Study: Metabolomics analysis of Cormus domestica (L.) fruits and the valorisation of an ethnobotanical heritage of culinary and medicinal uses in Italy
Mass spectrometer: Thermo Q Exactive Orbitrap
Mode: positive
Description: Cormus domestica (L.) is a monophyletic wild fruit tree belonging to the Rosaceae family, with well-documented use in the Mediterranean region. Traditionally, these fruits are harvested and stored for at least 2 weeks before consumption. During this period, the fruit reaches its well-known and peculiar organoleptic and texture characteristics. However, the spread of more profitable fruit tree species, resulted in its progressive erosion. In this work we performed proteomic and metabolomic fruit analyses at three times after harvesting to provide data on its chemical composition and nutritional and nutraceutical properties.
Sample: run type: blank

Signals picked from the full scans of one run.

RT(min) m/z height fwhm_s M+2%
0.53 158.0123 4.9e5 5 -
0.53 171.9789 4.0e5 7 -
0.54 175.0255 4.6e5 15 -
0.57 149.0232 4.0e5 11 -
0.61 153.0544 3.3e5 2 -
0.63 149.0231 3.6e5 2 -
0.65 152.9691 4.9e5 5 -
0.66 149.0232 4.1e5 2 -
0.66 166.9846 3.6e5 5 -
0.68 191.9716 1.8e6 8 -
0.68 177.9558 1.2e6 126 -
0.69 178.9635 4.5e5 53 -
0.69 146.9738 4.1e5 6 -
0.70 135.0231 5.0e5 6 -
0.70 187.0079 2.2e6 14 -
0.70 163.0180 1.1e6 6 -
0.70 201.0235 7.6e5 6 -
0.70 75.0440 6.0e5 7 -
0.70 153.0545 3.5e5 2 -
0.70 145.9660 3.0e5 9 -
0.71 157.9740 2.6e5 10 -
0.72 186.9925 8.7e5 5 -
0.72 155.9741 5.9e5 5 -
0.72 168.9973 5.3e5 6 -
0.73 200.9722 4.9e5 144 -
0.74 149.0232 4.1e5 22 -
0.76 139.0388 5.7e5 34 -
0.76 153.0545 4.2e5 3 -
0.78 143.0338 1.7e6 66 -
0.80 153.0545 3.8e5 4 -
0.81 154.0442 3.9e5 191 -
0.83 436.3420 4.1e5 152 -
0.83 170.9729 2.7e5 116 -
0.85 114.9714 4.9e5 109 -
0.87 168.0133 2.7e5 94 -
0.89 182.9849 5.2e5 125 -
0.90 128.9506 4.9e5 104 -
0.90 153.0545 3.8e5 6 -
0.97 153.0545 3.4e5 3 -
0.98 152.0472 1.1e6 213 -
0.99 153.0546 3.7e5 8 -
1.15 149.0232 4.0e5 12 -
1.19 86.9926 4.5e5 127 -
1.20 123.0552 1.0e6 463 -
1.20 157.9634 4.4e5 239 -
1.25 139.0388 5.2e5 23 -
1.25 153.0546 3.7e5 9 -
1.28 130.9817 5.0e5 112 -
1.28 153.0545 3.5e5 4 -
1.30 90.9476 8.2e5 127 -
1.32 99.0440 2.5e6 240 -
1.36 149.0232 3.9e5 12 -
1.38 153.0545 3.7e5 3 -
1.41 105.0032 1.1e6 126 -
1.41 153.0545 3.4e5 3 -
1.42 172.9923 1.8e6 123 -
1.42 148.9757 1.1e6 64 -
1.43 135.9452 3.9e5 102 -
1.43 126.9367 4.1e5 125 -
1.45 167.9714 1.2e6 128 -
1.45 153.0546 4.0e5 6 -
1.45 118.9425 1.1e6 122 -
1.47 163.9650 7.4e5 199 -
1.47 149.0232 3.8e5 2 -
1.50 136.9531 1.1e6 117 -
1.50 108.9582 4.5e5 125 -
1.52 117.9796 5.5e5 145 -
1.52 227.9381 3.7e5 130 -
1.52 164.9480 3.1e5 115 -
1.56 161.9694 1.7e6 204 -
1.56 121.9660 1.6e6 177 -
1.57 118.9673 4.6e5 177 -
1.58 153.0545 3.8e5 3 -
1.60 146.9441 3.3e5 115 -
1.61 148.9757 1.1e6 23 -
1.64 149.0232 4.2e5 8 -
1.67 153.0545 3.6e5 3 -
1.70 153.0544 3.4e5 2 -
1.72 153.0545 3.5e5 3 -
1.73 139.0388 4.9e5 26 -
1.78 147.9655 3.1e5 127 -
1.83 153.0546 3.7e5 7 -
1.89 153.0544 3.3e5 2 -
1.95 99.0803 1.1e6 264 -
1.98 148.9757 1.1e6 49 -
2.00 143.0338 1.6e6 28 -
2.01 153.0546 3.7e5 8 -
2.04 149.0232 4.2e5 34 -
2.07 153.0545 3.7e5 4 -
2.11 153.0545 3.4e5 2 -
2.14 139.0388 5.1e5 21 -
2.18 153.0545 3.4e5 3 -
2.19 153.0544 3.3e5 1 -
2.24 143.0338 1.6e6 87 -
2.24 153.0545 3.5e5 3 -
2.31 153.0544 3.4e5 4 -
2.38 124.0968 4.2e5 201 -
2.39 153.0546 3.7e5 78 -
2.41 149.0232 4.2e5 17 -
2.47 139.0388 4.6e5 5 -
2.51 125.9861 9.6e5 17 -
2.52 149.0232 4.0e5 3 -
2.56 114.9640 3.5e5 310 -
2.57 139.0388 4.5e5 10 -
2.59 149.0232 3.8e5 4 -
2.65 152.1280 2.8e5 180 -
2.68 149.0232 4.0e5 6 -
2.71 127.0752 3.8e5 30 -
2.75 194.1175 1.6e6 209 -
2.75 149.0232 4.6e5 4 -
2.75 139.0388 4.4e5 3 -
2.76 178.1225 1.1e6 154 -
2.77 139.0388 4.0e5 3 -
2.78 156.0420 7.3e5 239 -
2.80 123.0997 5.7e5 42 -
2.81 125.9861 9.2e5 8 -
2.84 148.9757 8.0e5 14 -
2.87 139.0387 4.0e5 2 -
2.92 139.0389 3.8e5 12 -
2.95 125.9861 9.5e5 9 -
3.00 146.1538 4.9e5 45 -
3.02 127.0752 4.0e5 23 -
3.04 125.9861 9.4e5 1 -
3.05 148.9757 6.7e5 6 -
3.07 125.9861 9.1e5 5 -
3.10 113.0596 8.0e5 335 -
3.11 149.0232 4.5e5 26 -
3.17 112.9657 6.4e5 346 -
3.18 148.9757 6.6e5 5 -
3.18 139.0388 3.7e5 7 -
3.18 231.0837 3.6e5 40 -
3.19 136.1120 9.8e5 71 -
3.19 217.1044 9.6e5 71 -
3.23 139.0388 3.8e5 3 -
3.25 125.9861 1.1e6 4 -
3.25 149.0231 4.1e5 2 -
3.29 148.9757 6.5e5 6 -
3.30 157.0834 2.3e6 53 -
3.30 139.0388 3.8e5 4 -
3.30 180.1019 2.8e5 30 -
3.31 125.9861 1.0e6 6 -
3.31 135.1014 3.4e5 34 -
3.35 139.0388 3.4e5 4 -
3.40 148.9757 6.1e5 4 -
3.41 139.0387 3.3e5 2 -
3.42 125.9861 9.8e5 4 -
3.42 153.0520 4.1e5 43 -
3.43 173.9847 2.2e6 2 -
3.43 127.0752 4.5e5 20 -
3.43 139.0388 3.6e5 5 -
3.47 173.9847 2.1e6 2 -
3.48 125.9861 9.7e5 2 -
3.49 127.0752 5.0e5 5 -
3.49 173.9847 2.4e6 2 -
3.52 148.9757 5.9e5 7 -
3.53 125.9861 9.6e5 3 -
3.54 157.0497 2.8e5 42 -
3.54 243.0474 3.3e5 24 -
3.55 261.1307 7.1e5 20 -
3.55 139.0388 3.3e5 5 -
3.55 284.2067 2.9e5 14 -
3.56 239.1487 4.1e5 29 -
3.58 125.9861 9.6e5 2 -
3.59 139.0387 3.7e5 1 -
3.60 173.9847 2.5e6 5 -
3.60 199.0575 5.4e5 33 -
3.60 125.9861 1.0e6 1 -
3.61 143.0338 1.3e6 62 -
3.61 275.1100 3.7e5 11 -
3.61 289.0893 3.2e5 10 -
3.61 139.0388 3.1e5 3 -
3.62 148.9757 5.4e5 5 -
3.66 139.0388 3.1e5 3 -
3.67 114.0913 2.2e6 73 -
3.69 173.9847 2.4e6 8 -
3.71 139.0388 3.1e5 3 -
3.71 125.9861 1.0e6 4 -
3.72 136.0732 4.6e5 44 -
3.76 125.9861 1.0e6 2 -
3.78 148.9758 5.4e5 4 -
3.78 139.0388 3.3e5 6 -
3.81 173.9847 2.5e6 6 -
3.84 246.1699 3.0e5 65 -
3.88 173.9848 2.4e6 3 -
3.89 149.0232 5.0e5 141 -
3.90 173.9847 2.4e6 1 -
3.91 102.9702 2.3e6 1 -
3.91 181.0019 2.7e5 204 -
3.94 164.1200 2.9e5 15 -
3.95 314.1809 3.2e5 8 -
3.96 328.1602 4.2e5 8 -
3.96 173.9847 2.5e6 2 -
3.96 156.0807 9.1e5 28 -
3.96 319.1363 6.9e5 8 -
3.96 127.0752 6.2e5 28 -
3.97 102.9702 2.4e6 5 -
3.97 125.9861 1.2e6 17 -
3.97 156.1018 5.5e5 4 -
3.97 174.1124 4.9e5 4 -
3.97 128.1069 2.7e5 4 -
3.97 196.0942 9.1e5 3 -
3.97 125.0596 4.9e5 152 -
3.97 139.0389 3.4e5 21 -
3.97 188.1280 2.8e5 4 -
3.99 225.1094 7.7e5 89 -
3.99 169.0465 3.4e5 127 -
4.01 225.0730 3.4e5 58 -
4.02 102.9702 2.3e6 3 -
4.03 305.1571 8.2e5 5 -
4.03 174.0288 6.0e5 347 -
4.03 328.1602 5.4e5 4 -
4.03 300.2017 5.1e5 4 -
4.04 314.1809 4.4e5 4 -
4.05 319.1363 7.5e5 5 -
4.05 283.1751 3.2e5 5 -
4.05 333.1155 8.2e5 5 -
4.05 127.0752 6.1e5 4 -
4.08 173.9848 2.6e6 5 -
4.08 102.9702 2.2e6 4 -
4.08 167.0674 4.9e5 61 -
4.12 182.1149 7.6e5 3 -
4.12 127.0752 6.8e5 32 -
4.12 160.1331 3.0e5 4 -
4.14 125.9861 1.0e6 1 -
4.18 125.9861 1.2e6 3 -
4.20 102.9702 2.1e6 4 -
4.20 135.9817 1.3e6 357 -
4.20 219.0264 7.7e5 144 -
4.20 137.9799 5.5e5 339 -
4.20 249.0455 2.7e5 12 -
4.23 173.9848 2.4e6 1 -
4.23 169.0859 9.3e5 48 -
4.25 125.9861 1.1e6 3 -
4.25 191.0677 6.5e5 30 -
4.26 216.1593 4.0e5 37 -
4.27 171.0988 2.3e6 28 -
4.27 149.1171 3.6e5 17 -
4.27 102.9702 2.0e6 4 -
4.30 193.0834 1.3e6 31 -
4.30 208.1695 2.9e5 5 -
4.31 211.0938 7.7e5 61 -
4.31 102.9702 2.0e6 3 -
4.32 125.9861 1.1e6 4 -
4.32 148.9758 4.2e5 13 -
4.33 344.2278 1.1e6 6 -
4.34 358.2070 7.1e5 6 -
4.35 377.1416 1.4e6 6 -
4.35 349.1832 1.1e6 6 -
4.35 363.1624 9.1e5 6 -
4.35 327.2012 3.6e5 6 -
4.35 372.1863 9.7e5 6 -
4.36 173.9848 2.6e6 8 -
4.36 102.9702 2.0e6 4 -
4.36 111.0804 8.0e5 69 -
4.38 125.9861 1.2e6 3 -
4.40 172.1694 5.7e5 14 -
4.40 256.1905 3.0e5 15 -
4.42 125.9861 1.1e6 6 -
4.44 102.9702 2.0e6 4 -
4.44 155.0702 3.5e5 40 -
4.45 130.0555 3.7e5 286 -
4.48 150.1276 6.2e5 26 -
4.48 139.0389 3.1e5 17 -
4.51 128.1069 3.5e5 4 -
4.51 125.9861 1.2e6 3 -
4.51 148.9758 3.8e5 21 -
4.51 228.1593 3.7e5 24 -
4.53 165.0912 4.4e5 24 -
4.55 232.1906 3.7e5 23 -
4.55 176.1432 3.4e5 10 -
4.55 205.0833 6.0e5 22 -
4.56 195.0988 6.9e5 34 -
4.57 183.1017 8.5e5 111 -
4.57 155.0676 2.8e5 19 -
4.57 125.9861 1.2e6 2 -
4.58 230.1749 7.7e5 19 -
4.60 125.9861 1.2e6 2 -
4.60 143.0337 1.0e6 4 -
4.60 238.2011 4.4e5 20 -
4.60 317.1207 3.4e5 7 -
4.61 167.1066 1.7e6 19 -
4.61 185.1172 1.6e6 18 -
4.61 121.1011 7.4e5 21 -
4.61 223.0728 3.6e5 18 -
4.61 139.0388 2.8e5 8 -
4.61 139.1116 1.3e6 19 -
4.61 127.0752 5.7e5 3 -
4.63 143.0337 9.5e5 2 -
4.63 271.0853 3.0e5 14 -
4.63 214.1800 7.7e5 19 -
4.63 133.1011 5.8e5 20 -
4.64 225.0885 6.4e5 19 -
4.64 105.0698 3.1e5 19 -
4.64 199.0939 3.3e5 20 -
4.65 108.0888 4.2e5 19 -
4.67 393.2093 2.0e6 3 -
4.67 388.2539 1.6e6 3 -
4.67 407.1886 1.5e6 3 -
4.67 371.2275 4.9e5 3 -
4.67 143.0337 9.8e5 5 -
4.67 127.0752 5.3e5 8 -
4.67 193.1434 3.9e5 18 -
4.67 416.2853 2.9e5 3 -
4.68 421.1678 2.0e6 3 -
4.68 402.2333 1.1e6 4 -
4.68 399.1860 3.7e5 3 -
4.68 385.2067 3.0e5 3 -
4.68 416.2125 1.5e6 3 -
4.68 125.9861 1.2e6 5 -
4.68 429.1707 3.4e5 3 -
4.69 216.1285 4.8e5 13 -
4.74 271.1151 3.1e5 24 -
4.75 153.0337 1.4e6 303 -
4.75 125.9861 1.2e6 5 -
4.75 235.0939 3.3e5 26 -
4.76 244.1542 3.6e5 14 -
4.77 221.0782 3.8e5 16 -
4.78 139.0752 1.0e6 25 -
4.78 119.9867 4.7e5 201 -
4.78 272.1855 2.8e5 25 -
4.79 243.1201 4.6e5 10 -
4.81 143.0337 1.0e6 7 -
4.81 139.0388 3.2e5 11 -
4.85 181.0831 1.1e6 24 -
4.85 125.9861 1.2e6 4 -
4.87 217.1065 6.4e5 7 -
4.88 143.0337 9.2e5 5 -
4.89 148.9758 3.4e5 28 -
4.89 94.9551 3.4e5 291 -
4.89 274.1647 5.4e5 13 -
4.89 168.0078 3.8e5 216 -
4.90 274.2012 2.7e5 12 -
4.93 239.0888 1.9e6 13 -
4.93 437.2355 1.8e6 3 -
4.93 432.2801 1.8e6 3 -
4.93 451.2148 1.4e6 3 -
4.93 415.2536 4.9e5 3 -
4.93 155.0702 3.0e5 8 -
4.94 465.1941 2.0e6 3 -
4.94 460.2386 1.6e6 3 -
4.94 446.2594 1.3e6 3 -
4.94 262.1648 4.3e5 12 -
4.94 443.2122 4.1e5 3 -
4.94 429.2321 2.7e5 2 -
4.94 194.0075 2.9e5 148 -
4.95 223.0938 9.6e5 22 -
4.95 361.1468 2.8e5 3 -
4.97 246.1331 3.4e5 13 -
4.97 229.1071 2.7e5 12 -
4.98 251.0888 6.4e5 12 -
4.98 183.0624 5.2e5 36 -
4.99 162.9915 1.5e6 168 -
4.99 185.2011 3.0e5 6 -
4.99 233.1857 3.0e5 2 -
5.00 188.1280 1.5e6 3 -
5.00 142.1225 5.9e5 3 -
5.00 202.1436 4.5e5 4 -
5.00 195.0657 3.8e5 9 -
5.00 181.0286 9.0e5 300 -
5.00 241.0808 3.5e5 2 -
5.00 164.1433 2.9e5 32 -
5.01 143.0337 1.0e6 5 -
5.01 116.1069 5.4e5 55 -
5.01 155.0702 3.1e5 6 -
5.02 141.9585 2.6e6 1 -
5.03 238.1169 2.7e5 9 -
5.03 421.1314 2.7e5 9 -
5.04 248.1127 3.5e5 9 -
5.05 241.0581 5.3e5 9 -
5.05 181.0467 3.3e5 10 -
5.05 127.0751 5.3e5 2 -
5.05 250.1283 2.9e5 9 -
5.06 125.9861 1.2e6 3 -
5.06 143.0337 9.3e5 2 -
5.06 243.0721 8.8e5 9 -
5.06 241.0811 4.4e5 5 -
5.07 198.1276 6.2e5 8 -
5.07 157.9777 2.6e5 292 -
5.09 125.9861 1.2e6 2 -
5.09 127.0752 4.9e5 9 -
5.09 319.0110 3.5e5 9 -
5.10 303.0387 1.0e6 9 -
5.10 111.1167 3.5e5 26 -
5.10 309.0556 4.4e5 10 -
5.11 143.0337 9.4e5 5 -
5.11 135.0231 4.4e5 324 -
5.11 459.1471 3.4e5 8 -
5.11 144.9812 2.8e5 6 -
5.12 347.1312 4.8e5 11 -
5.13 259.1516 3.3e5 12 -
5.16 476.3063 1.4e6 3 -
5.16 481.2616 1.4e6 3 -
5.16 459.2798 3.8e5 2 -
5.16 473.2589 3.2e5 2 -
5.17 495.2409 1.5e6 3 -
5.17 490.2856 1.1e6 3 -
5.17 487.2383 4.0e5 3 -
5.17 531.2023 3.3e5 2 -
5.17 509.2202 2.0e6 3 -
5.17 504.2648 1.2e6 3 -
